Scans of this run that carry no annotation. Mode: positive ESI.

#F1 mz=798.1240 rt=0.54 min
**low (below 10%)** 118.066,148.075,622.028
**mid (10-30%)** 161.079,178.106
**high (above 30% of base peak)** 160.076,177.102

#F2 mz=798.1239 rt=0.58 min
**low (below 10%)** 132.045,132.082,178.107,210.052
**mid (10-30%)** 159.092,161.079,622.023
**high (above 30% of base peak)** 160.075,177.102

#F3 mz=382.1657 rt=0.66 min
**low (below 10%)** 84.959,138.023,174.044,185.033,203.043
**mid (10-30%)** 156.034,283.096
**high (above 30% of base peak)** 184.028,202.039,220.049

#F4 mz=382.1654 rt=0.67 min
**low (below 10%)** 138.022,156.031,174.043,185.031,192.054,203.042
**mid (10-30%)** 220.049,283.098
**high (above 30% of base peak)** 184.028,202.039

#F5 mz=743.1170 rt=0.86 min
**low (below 10%)** 540.009,644.014
**mid (10-30%)** 105.070,122.097,623.033
**high (above 30% of base peak)** 622.029

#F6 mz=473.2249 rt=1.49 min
**low (below 10%)** 161.075,196.078,213.091,232.141,294.143,322.138
**mid (10-30%)** 116.070,224.076
**high (above 30% of base peak)** 195.076,223.072

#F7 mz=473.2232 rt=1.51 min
**low (below 10%)** 72.081,149.070,167.080,196.078,224.076,241.083
**mid (10-30%)** 116.068,294.139
**high (above 30% of base peak)** 195.077,223.072

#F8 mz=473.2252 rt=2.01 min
**low (below 10%)** 166.049,196.081,241.079,260.133,322.136
**mid (10-30%)** 116.070,224.074,294.143
**high (above 30% of base peak)** 195.077,223.072

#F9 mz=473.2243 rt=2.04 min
**low (below 10%)** 166.052,196.078,276.134,294.144,322.137
**mid (10-30%)** 116.071,224.074
**high (above 30% of base peak)** 195.077,223.070

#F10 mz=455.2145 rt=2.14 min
**low (below 10%)** 161.072,179.081,196.079,294.145,322.138
**mid (10-30%)** 116.070,224.074
**high (above 30% of base peak)** 195.076,223.071

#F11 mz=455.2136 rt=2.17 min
**low (below 10%)** 122.060,166.049,196.080,232.144,294.146,322.140
**mid (10-30%)** 116.070,224.074
**high (above 30% of base peak)** 195.076,223.071

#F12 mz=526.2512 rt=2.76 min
**low (below 10%)** 86.097,248.105
**mid (10-30%)** 116.072,136.071,237.087,295.111,393.183
**high (above 30% of base peak)** 266.114,294.108,365.184

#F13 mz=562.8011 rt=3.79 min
**low (below 10%)** 70.065,86.097,127.049,155.041,214.115,241.086,268.163
**mid (10-30%)** 172.073,216.144
**high (above 30% of base peak)** 215.139

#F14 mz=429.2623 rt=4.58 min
**low (below 10%)** 107.090,120.081,189.044
**high (above 30% of base peak)** 427.266,429.263

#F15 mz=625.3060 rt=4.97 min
**low (below 10%)** 393.971,477.991,558.016
**mid (10-30%)** 540.006,623.031
**high (above 30% of base peak)** 622.029

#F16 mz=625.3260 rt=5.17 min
**low (below 10%)** 475.996,477.990,558.018
**mid (10-30%)** 540.006,623.032
**high (above 30% of base peak)** 622.029

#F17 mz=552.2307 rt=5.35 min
**mid (10-30%)** 396.231,414.237,494.196,512.209
**high (above 30% of base peak)** 395.226,413.239,431.247,493.195,511.203,529.212

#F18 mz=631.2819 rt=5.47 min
**mid (10-30%)** 180.102,348.133,366.141,506.197
**high (above 30% of base peak)** 329.117,347.129,365.140,452.185,508.213,631.278

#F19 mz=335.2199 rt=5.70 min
**low (below 10%)** 147.117,161.133,175.114,321.255,333.174
**mid (10-30%)** 333.205
**high (above 30% of base peak)** 335.219

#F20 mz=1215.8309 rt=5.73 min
**low (below 10%)** 435.249,826.530,827.541
**mid (10-30%)** 819.513,820.512,824.543,825.534
**high (above 30% of base peak)** 821.523,822.525,823.536

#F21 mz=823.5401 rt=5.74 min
**mid (10-30%)** 429.238,431.242,465.252,624.368,624.875,625.375,805.521
**high (above 30% of base peak)** 435.250,821.524,823.536

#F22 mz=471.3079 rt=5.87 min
**low (below 10%)** 119.085,184.070,411.227,427.218,435.253,447.241,465.252,469.292
**mid (10-30%)** 429.232
**high (above 30% of base peak)** 471.307

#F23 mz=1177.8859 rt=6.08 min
**low (below 10%)** 339.269,359.286,376.293,767.582,786.596
**mid (10-30%)** 375.290,785.593
**high (above 30% of base peak)** 357.279,358.283

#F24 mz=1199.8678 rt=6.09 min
**low (below 10%)** 413.267,417.289,434.297,808.578
**mid (10-30%)** 416.286,433.293,807.574
**high (above 30% of base peak)** 415.282

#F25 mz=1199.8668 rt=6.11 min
**low (below 10%)** 417.289,434.296,808.577
**mid (10-30%)** 414.270,416.286,433.293,807.573
**high (above 30% of base peak)** 413.267,415.282

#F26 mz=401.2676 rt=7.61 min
**low (below 10%)** 283.263,399.315
**mid (10-30%)** 312.299
**high (above 30% of base peak)** 311.295

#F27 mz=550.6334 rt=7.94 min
**low (below 10%)** 329.198,509.280
**mid (10-30%)** 299.194
**high (above 30% of base peak)** 550.628

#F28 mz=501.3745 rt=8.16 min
**low (below 10%)** 184.891,499.363
**high (above 30% of base peak)** 501.375

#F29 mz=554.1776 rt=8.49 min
**mid (10-30%)** 281.052
**high (above 30% of base peak)** 223.065,225.044,266.999,285.010,299.062,355.072,356.073,550.632,551.632

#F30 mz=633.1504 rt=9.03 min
**low (below 10%)** 223.063,225.063,287.004,299.061,300.063,301.061,355.071,356.070,357.069
**high (above 30% of base peak)** 633.152

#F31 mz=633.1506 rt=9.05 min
**low (below 10%)** 223.065,225.060,285.009,287.010,300.063,355.072,356.070,358.067
**mid (10-30%)** 357.069
**high (above 30% of base peak)** 633.151

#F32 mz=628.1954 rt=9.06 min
**mid (10-30%)** 225.044,266.999,281.051,359.029,371.101
**high (above 30% of base peak)** 223.065,285.010,299.063,355.069,356.072

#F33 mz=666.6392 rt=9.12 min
**low (below 10%)** 137.010,184.889,190.905,283.269,664.462,664.632
**mid (10-30%)** 309.277,312.299,666.638
**high (above 30% of base peak)** 311.295

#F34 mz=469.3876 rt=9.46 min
**low (below 10%)** 138.126,466.539
**high (above 30% of base peak)** 469.387

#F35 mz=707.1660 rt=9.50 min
**low (below 10%)** 223.068,224.062,287.013,300.063,343.021,355.072,356.070,357.071,358.065
**high (above 30% of base peak)** 707.169

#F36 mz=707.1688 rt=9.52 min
**low (below 10%)** 223.063,285.010,299.062,301.060,355.070,356.070,357.068,358.068,361.028
**high (above 30% of base peak)** 707.168

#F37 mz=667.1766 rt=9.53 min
**mid (10-30%)** 149.045,225.043,239.096,360.030,361.027,429.091
**high (above 30% of base peak)** 311.295,341.017,355.070,359.027

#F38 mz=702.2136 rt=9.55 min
**mid (10-30%)** 281.052,341.017,371.100,429.086
**high (above 30% of base peak)** 223.064,285.010,299.062,355.070,356.072,359.028

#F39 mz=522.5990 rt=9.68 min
**low (below 10%)** 190.901
**high (above 30% of base peak)** 522.599

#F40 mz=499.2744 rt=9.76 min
**low (below 10%)** 184.888,497.283,497.371
**high (above 30% of base peak)** 499.275

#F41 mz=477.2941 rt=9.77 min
**low (below 10%)** 147.119,177.011,271.057,311.112,366.166
**mid (10-30%)** 254.045,310.111
**high (above 30% of base peak)** 253.043,309.105,365.168

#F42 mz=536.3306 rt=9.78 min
**mid (10-30%)** 281.295,299.309,310.109,366.172,421.229,499.277
**high (above 30% of base peak)** 253.042,282.279,309.106,365.168

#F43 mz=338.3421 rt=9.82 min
**high (above 30% of base peak)** 95.085,100.077,102.095,107.087,114.089,149.129,256.263,338.338

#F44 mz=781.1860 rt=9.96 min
**low (below 10%)** 223.065,299.063,356.071,358.067,361.029,372.100,373.102
**mid (10-30%)** 355.070,357.067
**high (above 30% of base peak)** 781.189

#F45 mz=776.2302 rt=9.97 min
**mid (10-30%)** 281.054,285.011,357.067,429.089
**high (above 30% of base peak)** 223.063,299.062,355.070,356.071,359.029,371.103

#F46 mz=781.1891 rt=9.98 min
**low (below 10%)** 223.064,299.063,301.058,356.070,359.029,361.026,372.101
**mid (10-30%)** 355.071,357.069
**high (above 30% of base peak)** 781.187

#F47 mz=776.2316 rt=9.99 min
**mid (10-30%)** 223.064,281.051,285.009,357.068,371.100,429.090
**high (above 30% of base peak)** 299.062,355.070,356.071,359.029

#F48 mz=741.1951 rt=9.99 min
**mid (10-30%)** 225.043,239.095,300.063,341.018,415.036
**high (above 30% of base peak)** 149.044,167.056,281.051,299.062,359.028

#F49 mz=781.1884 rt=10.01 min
**low (below 10%)** 223.063,343.018,356.074,359.028,360.031,430.088
**mid (10-30%)** 299.063,355.070,357.071
**high (above 30% of base peak)** 781.189

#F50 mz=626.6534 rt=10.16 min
**low (below 10%)** 245.937,311.299,477.990,478.993,625.029
**mid (10-30%)** 541.005,542.008,622.030
**high (above 30% of base peak)** 623.031,624.038

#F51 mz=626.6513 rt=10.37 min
**low (below 10%)** 331.957,340.364,355.071
**mid (10-30%)** 190.902,394.974,541.011,559.030,625.031
**high (above 30% of base peak)** 623.032,624.031

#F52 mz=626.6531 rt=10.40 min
**low (below 10%)** 190.900,478.987,540.014,542.009,559.018,623.533
**mid (10-30%)** 541.013,625.039
**high (above 30% of base peak)** 623.031,624.034

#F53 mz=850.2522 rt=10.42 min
**mid (10-30%)** 223.063,285.009,357.068,359.029,372.102,429.089
**high (above 30% of base peak)** 299.061,355.070,356.072,371.102

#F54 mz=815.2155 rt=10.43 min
**mid (10-30%)** 167.055,221.084,239.094,285.009,300.063,357.068
**high (above 30% of base peak)** 281.054,299.062,355.070,356.072

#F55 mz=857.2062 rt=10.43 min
**low (below 10%)** 355.069,356.068,358.068,360.024,372.107,373.100,431.084
**mid (10-30%)** 357.068
**high (above 30% of base peak)** 855.206,857.207

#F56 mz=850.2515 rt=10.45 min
**mid (10-30%)** 223.064,281.052,285.008,299.063,357.069,359.030,429.089
**high (above 30% of base peak)** 355.071,356.072,371.101

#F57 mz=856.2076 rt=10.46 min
**mid (10-30%)** 299.065,358.069,359.031,371.104,372.105,373.098
**high (above 30% of base peak)** 355.072,356.071,357.073,856.208

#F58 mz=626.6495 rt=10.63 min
**low (below 10%)** 355.065,541.999,622.023,625.024
**mid (10-30%)** 190.900,478.988,541.011,622.976
**high (above 30% of base peak)** 623.034,624.033

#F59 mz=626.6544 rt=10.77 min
**low (below 10%)** 190.903,283.267,353.962,479.004,540.010
**mid (10-30%)** 355.075,541.006,625.039
**high (above 30% of base peak)** 623.031,624.031

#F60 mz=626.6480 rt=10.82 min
**low (below 10%)** 336.945,355.070,479.001,559.016,560.022
**mid (10-30%)** 190.900,541.005,625.036
**high (above 30% of base peak)** 623.032,624.036

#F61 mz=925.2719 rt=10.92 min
**mid (10-30%)** 223.064,299.062,357.069,359.029,372.102,445.121
**high (above 30% of base peak)** 355.070,356.071,371.101,429.087

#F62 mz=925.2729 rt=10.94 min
**mid (10-30%)** 281.053,299.061,356.071,357.068,359.028,445.118,922.011
**high (above 30% of base peak)** 355.071,371.101,429.090

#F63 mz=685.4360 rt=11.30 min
**low (below 10%)** 190.900
**high (above 30% of base peak)** 685.436

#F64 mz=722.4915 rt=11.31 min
**low (below 10%)** 495.266,496.272,552.332,608.392,663.454
**mid (10-30%)** 551.331,607.392
**high (above 30% of base peak)** 685.437,686.441

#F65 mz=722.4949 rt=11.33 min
**low (below 10%)** 495.268,496.269,551.326,552.334,608.393,663.451
**mid (10-30%)** 607.399,686.440
**high (above 30% of base peak)** 685.435

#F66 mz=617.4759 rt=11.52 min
**low (below 10%)** 393.971,415.972,455.983
**mid (10-30%)** 413.975,477.989,540.005,558.018,615.579
**high (above 30% of base peak)** 559.516,560.522

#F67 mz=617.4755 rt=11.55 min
**low (below 10%)** 393.971,415.971,455.990,477.987,558.023,561.522
**mid (10-30%)** 540.003,615.581
**high (above 30% of base peak)** 559.518,560.523

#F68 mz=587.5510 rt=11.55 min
**low (below 10%)** 80.950
**high (above 30% of base peak)** 587.553

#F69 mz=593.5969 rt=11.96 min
**low (below 10%)** 90.978,107.967,312.319,591.417,593.600
**mid (10-30%)** 309.328,311.316,328.341
**high (above 30% of base peak)** 310.312,327.338

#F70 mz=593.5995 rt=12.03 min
**low (below 10%)** 328.342,593.595
**mid (10-30%)** 309.326,311.314,327.336
**high (above 30% of base peak)** 310.312

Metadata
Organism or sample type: Acinonyx jubatus
MS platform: maXis
Health: healthy
Material: feces
Time: day 5 of diet change
Data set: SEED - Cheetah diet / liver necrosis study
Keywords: cheetah, liver, diet, food, fecal
